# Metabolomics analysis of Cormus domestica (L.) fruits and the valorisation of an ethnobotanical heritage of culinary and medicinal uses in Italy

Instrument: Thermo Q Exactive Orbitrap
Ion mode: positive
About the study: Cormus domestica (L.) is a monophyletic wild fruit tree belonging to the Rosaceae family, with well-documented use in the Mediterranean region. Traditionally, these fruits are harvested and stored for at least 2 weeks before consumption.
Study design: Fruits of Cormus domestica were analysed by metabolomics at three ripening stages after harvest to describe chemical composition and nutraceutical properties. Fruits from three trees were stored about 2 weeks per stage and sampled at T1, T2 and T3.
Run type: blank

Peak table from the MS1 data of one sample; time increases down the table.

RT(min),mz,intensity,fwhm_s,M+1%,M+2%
9.09,270.243,2.6e5,4,-,-
9.09,292.225,5.9e5,5,-,-
9.10,225.182,5.3e5,12,-,-
9.10,251.198,5.3e5,7,-,-
9.10,293.209,7.6e5,3,-,-
9.10,259.130,6.7e5,3,-,-
9.10,336.142,3.5e5,3,-,-
9.11,153.070,4.8e5,192,-,-
9.11,320.243,3.4e5,2,-,-
9.11,116.990,3.4e5,23,-,-
9.11,243.195,2.9e5,9,-,-
9.11,267.157,1.7e6,3,14,-
9.11,245.175,5.1e5,3,-,-
9.12,272.258,3.9e5,3,-,-
9.12,149.018,3.7e5,11,-,-
9.13,327.078,8.8e5,2,-,-
9.13,127.075,2.7e5,6,-,-
9.13,349.060,1.4e6,3,20,-
9.15,267.193,8.0e5,8,-,-
9.15,238.216,3.6e5,3,-,-
9.15,257.151,2.9e5,3,-,-
9.16,235.169,2.2e6,3,16,-
9.16,379.115,3.5e5,3,-,-
9.16,255.135,2.6e5,2,-,-
9.16,119.981,2.6e5,8,-,-
9.17,309.182,7.5e5,3,-,-
9.17,163.075,6.6e5,3,-,-
9.17,317.208,2.6e5,4,-,-
9.18,365.136,2.1e6,3,20,-
9.18,331.188,1.3e6,3,20,-
9.18,337.075,9.7e5,16,-,-
9.18,241.216,4.3e5,14,-,-
9.18,338.267,3.2e5,2,-,-
9.18,271.167,1.7e6,3,18,-
9.18,263.198,8.9e5,5,-,-
9.18,161.096,7.1e5,4,-,-
9.18,203.107,4.5e5,3,-,-
9.19,262.916,2.9e5,170,-,-
9.20,367.209,2.7e5,2,-,-
9.21,349.235,6.1e5,3,-,-
